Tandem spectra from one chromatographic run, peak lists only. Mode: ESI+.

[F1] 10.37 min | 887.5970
- s, > 33 %: 609.2709 / 610.2749
- m, 8–33 %: 591.2620 / 608.2628 / 611.2769
- w, ≤ 8 %: 592.2639 / 869.5532

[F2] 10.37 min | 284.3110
- s, > 33 %: 240.2312 / 268.9763

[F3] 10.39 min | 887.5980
- s, > 33 %: 609.2710 / 610.2746
- m, 8–33 %: 591.2621 / 608.2643 / 611.2766
- w, ≤ 8 %: 592.2664

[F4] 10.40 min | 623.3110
- s, > 33 %: 605.2770 / 606.2805
- m, 8–33 %: 545.2560 / 546.2562 / 607.2849
- w, ≤ 8 %: 573.2493 / 591.2609

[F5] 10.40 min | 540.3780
- s, > 33 %: 540.3560 / 540.8577
- w, ≤ 8 %: 539.3417 / 539.3767 / 539.4249 / 539.5232 / 540.2792 / 540.4222 / 540.5232

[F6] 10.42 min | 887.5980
- s, > 33 %: 609.2709 / 610.2740
- m, 8–33 %: 591.2609 / 608.2627 / 611.2764
- w, ≤ 8 %: 592.2632

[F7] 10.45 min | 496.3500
- s, > 33 %: 496.3297 / 496.8316
- w, ≤ 8 %: 496.2655 / 496.3940

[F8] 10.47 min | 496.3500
- s, > 33 %: 371.1621

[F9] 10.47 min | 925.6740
- s, > 33 %: 925.6415
- w, ≤ 8 %: 925.5489 / 925.7336

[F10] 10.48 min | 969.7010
- s, > 33 %: 799.5316 / 800.5286 / 883.6262

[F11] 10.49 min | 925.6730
- s, > 33 %: 925.6430
- w, ≤ 8 %: 925.4394 / 925.5143 / 925.5617 / 925.7352

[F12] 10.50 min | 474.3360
- s, > 33 %: 363.1728
- m, 8–33 %: 307.1105 / 364.1747 / 419.2328

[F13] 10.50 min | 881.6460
- s, > 33 %: 799.5355

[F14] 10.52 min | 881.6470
- s, > 33 %: 799.5309 / 800.5343

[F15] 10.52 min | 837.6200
- s, > 33 %: 837.5906
- w, ≤ 8 %: 837.5109 / 837.6782

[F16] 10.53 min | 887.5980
- s, > 33 %: 609.2709 / 610.2735
- m, 8–33 %: 591.2602 / 608.2631 / 611.2766
- w, ≤ 8 %: 592.2615 / 869.5560

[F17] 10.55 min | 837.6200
- s, > 33 %: 837.5903
- w, ≤ 8 %: 837.5045 / 837.6773

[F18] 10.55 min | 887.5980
- s, > 33 %: 609.2712 / 610.2739
- m, 8–33 %: 591.2616 / 608.2623 / 611.2762
- w, ≤ 8 %: 592.2628

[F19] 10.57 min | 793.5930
- s, > 33 %: 184.0736 / 778.5364

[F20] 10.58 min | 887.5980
- s, > 33 %: 609.2701 / 610.2725
- m, 8–33 %: 591.2595 / 608.2615 / 611.2764
- w, ≤ 8 %: 592.2614

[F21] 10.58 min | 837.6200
- s, > 33 %: 613.4753

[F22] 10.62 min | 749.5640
- s, > 33 %: 749.5381
- w, ≤ 8 %: 748.5963 / 749.4205 / 749.4550 / 749.6210

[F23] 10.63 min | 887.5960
- s, > 33 %: 609.2708 / 610.2732
- m, 8–33 %: 591.2602 / 608.2615 / 611.2768
- w, ≤ 8 %: 592.2634

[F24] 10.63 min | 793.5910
- s, > 33 %: 184.0744 / 778.5394
- m, 8–33 %: 737.4634 / 779.5398

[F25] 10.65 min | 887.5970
- s, > 33 %: 609.2700 / 610.2737
- m, 8–33 %: 591.2602 / 608.2610 / 611.2766
- w, ≤ 8 %: 592.2623

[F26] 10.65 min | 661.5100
- s, > 33 %: 551.3265 / 607.3904 / 608.3947
- m, 8–33 %: 495.2658 / 552.3342

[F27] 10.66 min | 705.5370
- s, > 33 %: 551.3298 / 607.3939 / 608.3893 / 663.4508 / 664.4572
- m, 8–33 %: 552.3285

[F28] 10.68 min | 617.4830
- s, > 33 %: 617.4590
- w, ≤ 8 %: 617.3914 / 617.5338 / 617.5782

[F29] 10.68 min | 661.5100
- s, > 33 %: 551.3270 / 607.3890 / 608.3954
- m, 8–33 %: 495.2640 / 552.3313
- w, ≤ 8 %: 496.2685

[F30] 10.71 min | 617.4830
- s, > 33 %: 617.4592
- w, ≤ 8 %: 616.4507 / 616.5600 / 617.3111 / 617.3371 / 617.3665 / 617.5269 / 617.5868

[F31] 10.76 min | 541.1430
- s, > 33 %: 501.2479
- m, 8–33 %: 502.2505

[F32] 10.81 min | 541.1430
- s, > 33 %: 501.2452

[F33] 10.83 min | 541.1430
- s, > 33 %: 501.2437

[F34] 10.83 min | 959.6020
- s, > 33 %: 681.3459

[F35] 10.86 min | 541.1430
- s, > 33 %: 541.1215
- w, ≤ 8 %: 540.5192 / 541.0560 / 541.1906 / 541.3677 / 541.4478

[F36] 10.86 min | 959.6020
- s, > 33 %: 681.3447

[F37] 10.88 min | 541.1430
- s, > 33 %: 541.1217
- w, ≤ 8 %: 540.5197 / 541.1906 / 541.3735

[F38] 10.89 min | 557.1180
- s, > 33 %: 517.4797 / 519.4416 / 540.5136 / 541.5165
- m, 8–33 %: 315.1780 / 316.1773

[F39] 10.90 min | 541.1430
- s, > 33 %: 541.1214
- w, ≤ 8 %: 540.5183 / 541.0515 / 541.1914 / 541.3712

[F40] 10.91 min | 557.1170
- s, > 33 %: 517.4772 / 519.4395 / 540.5139 / 541.5220
- m, 8–33 %: 283.2619 / 316.1832

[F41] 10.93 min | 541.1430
- s, > 33 %: 541.1216
- w, ≤ 8 %: 540.5202 / 541.0561 / 541.1912

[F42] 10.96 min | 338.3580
- s, > 33 %: 256.2637
- m, 8–33 %: 257.2671
- w, ≤ 8 %: 298.3119

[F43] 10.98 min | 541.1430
- s, > 33 %: 541.1213
- w, ≤ 8 %: 540.5185 / 541.1921

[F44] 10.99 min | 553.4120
- s, > 33 %: 313.1812
- m, 8–33 %: 314.1838
- w, ≤ 8 %: 263.1983 / 315.1803

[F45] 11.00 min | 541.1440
- s, > 33 %: 541.1213
- w, ≤ 8 %: 540.5196 / 541.1923

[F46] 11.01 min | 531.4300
- s, > 33 %: 105.0013 / 345.2102
- m, 8–33 %: 71.0861 / 73.0289 / 85.1020 / 97.1022 / 111.1176 / 123.0117 / 273.1889 / 291.1997 / 346.2133
- w, ≤ 8 %: 57.0700 / 83.0859 / 106.0035 / 106.9978 / 169.1958 / 274.1920

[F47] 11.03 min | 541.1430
- s, > 33 %: 541.1215
- w, ≤ 8 %: 541.1928

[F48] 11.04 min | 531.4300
- s, > 33 %: 105.0014 / 345.2098
- m, 8–33 %: 71.0861 / 73.0287 / 85.1017 / 97.1020 / 111.1178 / 123.0119 / 273.1894 / 291.1993 / 346.2128
- w, ≤ 8 %: 57.0697 / 83.0863 / 106.0035 / 106.9977 / 125.1334 / 169.1957 / 347.2096

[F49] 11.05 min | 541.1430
- s, > 33 %: 541.1219
- w, ≤ 8 %: 541.1937 / 541.4375

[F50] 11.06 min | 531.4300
- s, > 33 %: 105.0013 / 345.2105
- m, 8–33 %: 71.0861 / 73.0288 / 85.1019 / 97.1015 / 111.1176 / 123.0123 / 273.1888 / 291.1995 / 346.2131
- w, ≤ 8 %: 57.0697 / 83.0859 / 106.0036 / 106.9977 / 125.1323 / 169.1958 / 347.2101

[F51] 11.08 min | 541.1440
- s, > 33 %: 541.1224
- w, ≤ 8 %: 541.1944 / 541.3205 / 541.4389

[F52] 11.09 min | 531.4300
- s, > 33 %: 105.0014 / 345.2103
- m, 8–33 %: 71.0860 / 73.0291 / 85.1015 / 97.1018 / 111.1179 / 123.0121 / 273.1875 / 291.1993 / 346.2136
- w, ≤ 8 %: 57.0697 / 83.0866 / 106.0052 / 106.9977 / 169.1975 / 241.2172 / 347.2086

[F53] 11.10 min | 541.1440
- s, > 33 %: 541.1219
- w, ≤ 8 %: 541.1941 / 541.3203 / 541.4383

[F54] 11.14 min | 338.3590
- s, > 33 %: 83.0861 / 97.1019 / 303.3053 / 321.3160
- m, 8–33 %: 81.0703 / 95.0863 / 100.0765 / 109.1019 / 111.1174 / 114.0922 / 121.1019 / 123.1174 / 128.1079 / 135.1176 / 149.1331 / 163.1488 / 304.3085 / 322.3186

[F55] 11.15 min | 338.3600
- s, > 33 %: 83.0860 / 97.1017 / 135.1177 / 303.3049 / 321.3154
- m, 8–33 %: 69.0708 / 81.0704 / 95.0863 / 109.1019 / 111.1174 / 114.0922 / 121.1019 / 123.1174 / 128.1077 / 149.1329 / 163.1486 / 304.3076 / 322.3184

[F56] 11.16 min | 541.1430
- s, > 33 %: 541.1211
- w, ≤ 8 %: 541.1922 / 541.4375

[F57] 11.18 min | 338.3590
- s, > 33 %: 83.0860 / 97.1019 / 111.1172 / 135.1176 / 303.3046 / 321.3159
- m, 8–33 %: 69.0700 / 81.0705 / 95.0861 / 109.1018 / 114.0917 / 121.1020 / 128.1078 / 149.1331 / 163.1488 / 256.2637 / 304.3089 / 322.3182

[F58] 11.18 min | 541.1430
- s, > 33 %: 541.1213
- w, ≤ 8 %: 541.1928

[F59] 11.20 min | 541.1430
- s, > 33 %: 541.1218
- w, ≤ 8 %: 540.5238 / 541.1921

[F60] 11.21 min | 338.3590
- s, > 33 %: 83.0860 / 97.1019 / 256.2640 / 303.3048 / 321.3151
- m, 8–33 %: 69.0703 / 95.0863 / 100.0758 / 109.1016 / 111.1173 / 114.0919 / 121.1017 / 128.1074 / 135.1172 / 142.1230 / 149.1333 / 304.3078 / 322.3177

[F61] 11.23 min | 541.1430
- s, > 33 %: 541.1214
- w, ≤ 8 %: 540.5223 / 541.1907

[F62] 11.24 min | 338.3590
- s, > 33 %: 83.0858 / 97.1019 / 135.1176 / 256.2640 / 303.3046 / 321.3159
- m, 8–33 %: 81.0698 / 95.0862 / 109.1018 / 111.1176 / 114.0928 / 121.1023 / 123.1172 / 128.1074 / 149.1337 / 163.1485 / 304.3071 / 322.3182

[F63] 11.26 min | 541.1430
- s, > 33 %: 541.1217
- w, ≤ 8 %: 540.5233 / 541.1901 / 541.3742 / 541.4387

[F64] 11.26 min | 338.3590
- s, > 33 %: 83.0858 / 97.1021 / 256.2630 / 303.3045 / 321.3154
- m, 8–33 %: 69.0701 / 81.0705 / 95.0858 / 100.0756 / 109.1014 / 111.1175 / 114.0921 / 121.1016 / 128.1072 / 135.1179 / 149.1328 / 163.1490 / 322.3176

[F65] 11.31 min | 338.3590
- s, > 33 %: 83.0857 / 97.1010 / 111.1182 / 135.1182 / 256.2632 / 303.3040 / 321.3153
- m, 8–33 %: 81.0704 / 95.0861 / 109.1016 / 114.0921 / 121.1013 / 125.1323 / 128.1071 / 149.1320 / 163.1485 / 304.3081 / 322.3192

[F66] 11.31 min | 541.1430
- s, > 33 %: 541.1212
- w, ≤ 8 %: 540.5245 / 541.0591 / 541.1888 / 541.3727 / 541.4100 / 541.4461 / 541.5072

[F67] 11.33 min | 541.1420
- s, > 33 %: 541.1210
- w, ≤ 8 %: 540.5218 / 541.1873 / 541.3633 / 541.4042 / 541.4377 / 541.4672 / 541.5219

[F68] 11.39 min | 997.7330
- s, > 33 %: 997.7002
- w, ≤ 8 %: 996.6725 / 997.5727 / 997.7966

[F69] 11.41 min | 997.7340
- s, > 33 %: 997.6992
- w, ≤ 8 %: 997.5986 / 997.7921

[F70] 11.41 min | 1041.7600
- s, > 33 %: 1041.7252
- w, ≤ 8 %: 1041.6288 / 1041.8256

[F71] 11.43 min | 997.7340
- s, > 33 %: 997.7001
- w, ≤ 8 %: 997.5998 / 997.7951

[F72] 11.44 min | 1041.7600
- s, > 33 %: 1041.7271
- w, ≤ 8 %: 1041.6393 / 1041.8228

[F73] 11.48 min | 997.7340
- s, > 33 %: 997.6998
- w, ≤ 8 %: 997.6033 / 997.7975

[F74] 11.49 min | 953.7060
- s, > 33 %: 953.6735
- w, ≤ 8 %: 953.5019 / 953.5720 / 953.7728

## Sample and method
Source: Camellia sinensis
This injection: material: green tea
Dataset: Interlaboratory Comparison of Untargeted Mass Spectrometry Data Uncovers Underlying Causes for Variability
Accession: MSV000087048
